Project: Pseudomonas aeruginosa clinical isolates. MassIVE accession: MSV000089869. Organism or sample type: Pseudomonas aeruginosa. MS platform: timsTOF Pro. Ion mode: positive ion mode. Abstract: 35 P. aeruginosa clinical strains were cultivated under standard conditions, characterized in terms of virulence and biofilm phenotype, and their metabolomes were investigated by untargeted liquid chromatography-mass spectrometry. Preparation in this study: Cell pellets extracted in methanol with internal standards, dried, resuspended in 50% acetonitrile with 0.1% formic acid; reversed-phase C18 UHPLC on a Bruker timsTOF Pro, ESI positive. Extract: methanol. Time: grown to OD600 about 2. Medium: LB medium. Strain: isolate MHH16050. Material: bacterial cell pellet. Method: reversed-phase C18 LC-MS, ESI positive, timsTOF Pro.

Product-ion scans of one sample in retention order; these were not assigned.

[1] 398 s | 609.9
<peaks>
1. 74.7  552
2. 84.6  979
3. 86.6  398
4. 102.4  675
5. 132.3  189
6. 140.2  209
7. 202.9  496
8. 216.9  636
9. 230.8  421
10. 242.9  188
11. 244.8  999
12. 376.4  274
13. 476.5  169
14. 609.9  177
</peaks>

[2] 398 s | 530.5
<peaks>
1. 70.7  999
2. 86.6  172
3. 171.0  39
4. 183.0  287
5. 184.0  48
6. 198.9  95
7. 210.9  299
8. 214.9  47
9. 216.9  465
10. 217.9  40
11. 312.1  175
12. 313.1  40
13. 318.1  179
14. 530.5  66
</peaks>

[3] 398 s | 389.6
<peaks>
1. 69.7  107
2. 70.7  452
3. 72.7  999
4. 74.7  78
5. 84.6  183
6. 86.6  492
7. 110.4  90
8. 120.3  128
9. 120.3  146
10. 129.3  163
11. 157.1  180
12. 171.0  293
13. 218.9  90
14. 243.9  221
</peaks>

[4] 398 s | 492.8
<peaks>
1. 56.8  39
2. 70.7  240
3. 101.4  42
4. 171.0  120
5. 181.9  518
6. 182.9  39
7. 183.0  61
8. 198.9  31
9. 228.9  999
10. 229.9  160
11. 245.8  123
12. 262.8  208
</peaks>

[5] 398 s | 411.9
<peaks>
1. 70.7  462
2. 72.7  176
3. 116.3  107
4. 171.1  122
5. 212.9  999
6. 213.9  97
</peaks>

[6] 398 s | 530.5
<peaks>
1. 70.7  999
2. 74.7  38
3. 86.6  119
4. 183.0  209
5. 198.9  53
6. 210.9  277
7. 216.9  539
8. 217.9  58
9. 243.9  45
10. 267.9  44
11. 312.1  226
12. 313.1  54
13. 318.1  191
14. 530.5  82
</peaks>

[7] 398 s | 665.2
<peaks>
1. 70.7  206
2. 72.7  999
3. 84.6  839
4. 86.6  936
5. 88.5  147
6. 129.3  178
7. 130.2  175
8. 133.2  312
9. 147.1  160
10. 171.0  132
11. 243.8  379
12. 391.5  299
13. 549.8  173
14. 665.2  451
</peaks>

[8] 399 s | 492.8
<peaks>
1. 56.8  35
2. 70.7  247
3. 101.4  41
4. 171.0  146
5. 175.9  32
6. 181.9  473
7. 182.9  40
8. 183.0  70
9. 198.9  38
10. 228.9  999
11. 229.9  176
12. 245.8  123
13. 262.8  237
</peaks>

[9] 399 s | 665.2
<peaks>
1. 72.7  999
2. 84.6  381
3. 86.6  645
4. 101.5  109
5. 129.3  138
6. 130.2  271
7. 133.2  230
8. 171.0  114
9. 243.8  476
10. 257.9  127
11. 275.9  150
12. 374.4  140
13. 391.5  198
14. 665.2  385
</peaks>

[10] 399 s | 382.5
<peaks>
1. 70.7  317
2. 72.7  134
3. 84.6  224
4. 84.6  137
5. 86.6  128
6. 108.4  381
7. 110.4  193
8. 120.3  173
9. 136.2  256
10. 164.1  296
11. 206.9  999
12. 207.9  71
13. 234.9  242
14. 382.5  139
</peaks>

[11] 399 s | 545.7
<peaks>
1. 70.7  999
2. 72.7  70
3. 84.6  276
4. 86.6  362
5. 130.2  136
6. 159.1  77
7. 197.9  81
8. 225.9  217
9. 243.9  364
10. 255.9  89
11. 275.9  86
12. 332.1  72
13. 373.4  452
14. 374.4  93
</peaks>

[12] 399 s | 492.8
<peaks>
1. 56.8  30
2. 70.7  204
3. 101.4  35
4. 171.0  128
5. 181.9  403
6. 182.9  32
7. 183.0  55
8. 228.9  999
9. 229.9  150
10. 245.8  90
11. 262.8  200
</peaks>
